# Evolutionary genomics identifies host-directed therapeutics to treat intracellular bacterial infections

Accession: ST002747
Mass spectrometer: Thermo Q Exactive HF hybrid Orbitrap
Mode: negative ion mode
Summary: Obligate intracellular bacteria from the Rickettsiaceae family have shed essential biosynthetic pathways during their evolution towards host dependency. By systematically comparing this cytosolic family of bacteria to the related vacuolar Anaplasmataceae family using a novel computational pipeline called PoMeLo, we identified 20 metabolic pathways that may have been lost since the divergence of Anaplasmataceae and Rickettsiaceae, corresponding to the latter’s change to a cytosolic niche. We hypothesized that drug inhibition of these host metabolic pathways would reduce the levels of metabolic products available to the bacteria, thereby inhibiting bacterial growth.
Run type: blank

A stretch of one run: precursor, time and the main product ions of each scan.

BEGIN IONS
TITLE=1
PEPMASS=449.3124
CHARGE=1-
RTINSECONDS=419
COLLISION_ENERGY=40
81.100 65
89.985 70
112.152 65
170.032 76
181.806 62
301.786 100
440.915 70
END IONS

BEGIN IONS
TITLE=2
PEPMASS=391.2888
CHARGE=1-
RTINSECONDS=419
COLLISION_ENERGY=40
59.013 100
122.083 1
131.925 1
301.794 2
331.268 2
333.386 1
END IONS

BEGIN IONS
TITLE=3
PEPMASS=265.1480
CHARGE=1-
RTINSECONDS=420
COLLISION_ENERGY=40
60.942 6
96.959 98
265.148 100
END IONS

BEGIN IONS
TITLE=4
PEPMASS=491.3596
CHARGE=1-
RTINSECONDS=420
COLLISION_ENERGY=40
61.092 90
96.624 89
172.144 84
202.467 100
230.490 96
301.802 97
END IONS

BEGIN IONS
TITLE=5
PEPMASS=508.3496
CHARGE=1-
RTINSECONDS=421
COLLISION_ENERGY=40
59.013 37
61.987 100
201.120 29
222.803 21
265.997 23
301.773 30
301.807 25
331.374 29
END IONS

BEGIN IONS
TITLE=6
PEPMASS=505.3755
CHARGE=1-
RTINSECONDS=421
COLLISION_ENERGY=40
59.013 100
65.062 7
65.093 6
99.881 6
163.983 6
301.775 15
331.266 6
END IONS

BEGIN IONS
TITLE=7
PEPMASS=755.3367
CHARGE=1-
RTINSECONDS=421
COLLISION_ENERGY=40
61.987 100
86.019 24
114.944 22
150.873 24
199.027 24
249.076 28
287.326 26
301.797 43
368.042 29
639.171 26
661.116 30
END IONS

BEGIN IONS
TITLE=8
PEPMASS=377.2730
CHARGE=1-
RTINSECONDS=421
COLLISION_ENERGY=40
58.583 53
180.048 79
263.370 66
301.804 100
END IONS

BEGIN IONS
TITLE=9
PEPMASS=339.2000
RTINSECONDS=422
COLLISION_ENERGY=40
105.111 8
183.012 42
261.914 7
301.777 9
339.201 100
END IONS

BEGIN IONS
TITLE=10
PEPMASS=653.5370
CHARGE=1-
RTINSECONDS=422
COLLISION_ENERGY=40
59.013 100
130.059 26
172.197 24
195.950 22
405.901 21
431.785 21
462.925 23
END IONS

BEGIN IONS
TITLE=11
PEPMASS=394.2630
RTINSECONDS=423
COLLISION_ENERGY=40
61.987 100
68.097 18
237.224 18
301.778 25
END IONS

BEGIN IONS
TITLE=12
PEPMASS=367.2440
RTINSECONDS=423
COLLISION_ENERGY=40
218.991 78
301.805 100
END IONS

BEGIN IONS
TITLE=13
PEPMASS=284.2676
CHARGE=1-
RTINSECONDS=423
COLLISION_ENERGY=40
66.004 3
95.907 5
164.048 4
284.268 100
END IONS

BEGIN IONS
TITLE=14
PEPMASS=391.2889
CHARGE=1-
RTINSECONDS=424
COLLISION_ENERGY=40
51.779 1
52.709 1
59.013 100
81.274 1
110.553 1
301.803 2
331.265 2
END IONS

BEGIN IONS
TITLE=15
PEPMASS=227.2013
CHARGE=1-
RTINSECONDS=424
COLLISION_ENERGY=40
64.070 8
72.947 7
110.098 7
227.201 100
END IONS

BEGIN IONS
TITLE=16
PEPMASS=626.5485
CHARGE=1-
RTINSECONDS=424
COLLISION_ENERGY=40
51.822 5
56.907 7
61.987 100
67.564 7
113.361 5
123.817 7
203.564 6
301.798 9
END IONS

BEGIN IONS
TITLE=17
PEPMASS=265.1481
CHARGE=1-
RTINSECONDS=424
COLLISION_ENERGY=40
58.058 5
78.056 6
96.959 100
253.237 6
265.148 92
END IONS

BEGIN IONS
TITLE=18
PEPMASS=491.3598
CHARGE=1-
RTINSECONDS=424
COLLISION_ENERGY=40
260.891 41
296.269 36
301.799 100
330.885 38
END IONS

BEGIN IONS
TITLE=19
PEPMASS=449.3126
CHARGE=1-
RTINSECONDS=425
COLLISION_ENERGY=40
56.730 49
62.837 50
68.574 59
74.956 56
301.798 100
END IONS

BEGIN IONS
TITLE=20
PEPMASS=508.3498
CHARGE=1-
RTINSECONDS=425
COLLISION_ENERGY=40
61.987 100
296.143 19
301.785 56
362.160 18
END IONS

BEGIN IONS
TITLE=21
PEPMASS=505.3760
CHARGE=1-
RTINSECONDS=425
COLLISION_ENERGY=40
59.013 100
117.991 6
146.168 6
280.138 7
301.784 14
END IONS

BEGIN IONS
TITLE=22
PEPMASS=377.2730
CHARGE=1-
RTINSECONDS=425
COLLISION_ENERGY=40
74.993 53
75.022 59
119.158 54
128.876 65
241.142 67
301.777 100
END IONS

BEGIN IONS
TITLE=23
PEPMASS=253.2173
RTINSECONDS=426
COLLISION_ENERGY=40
123.143 1
253.217 100
END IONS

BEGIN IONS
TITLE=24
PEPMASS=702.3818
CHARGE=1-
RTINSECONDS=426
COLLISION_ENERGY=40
61.987 15
64.969 10
105.996 28
171.006 9
213.778 9
301.786 23
395.390 100
END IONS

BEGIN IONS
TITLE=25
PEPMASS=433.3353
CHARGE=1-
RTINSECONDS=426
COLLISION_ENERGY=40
59.013 100
63.943 40
100.139 40
103.863 36
301.783 51
403.687 44
END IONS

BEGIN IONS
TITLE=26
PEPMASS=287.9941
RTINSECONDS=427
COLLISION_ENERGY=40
54.823 8
56.353 11
59.013 100
59.158 9
71.160 11
93.781 8
105.933 10
203.973 9
END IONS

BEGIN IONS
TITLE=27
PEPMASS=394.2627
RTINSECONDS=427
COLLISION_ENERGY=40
61.987 100
110.930 12
151.073 14
301.793 39
END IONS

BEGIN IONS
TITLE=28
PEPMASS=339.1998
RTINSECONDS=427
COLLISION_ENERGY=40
71.070 8
137.927 6
167.175 7
183.011 41
236.971 7
301.805 8
339.201 100
END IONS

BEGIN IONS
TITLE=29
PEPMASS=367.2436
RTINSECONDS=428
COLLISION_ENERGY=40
50.296 68
57.520 80
66.925 64
91.663 68
301.810 100
END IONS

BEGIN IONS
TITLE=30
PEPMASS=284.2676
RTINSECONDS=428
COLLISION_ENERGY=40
71.884 4
138.867 5
171.841 5
215.249 5
284.267 100
END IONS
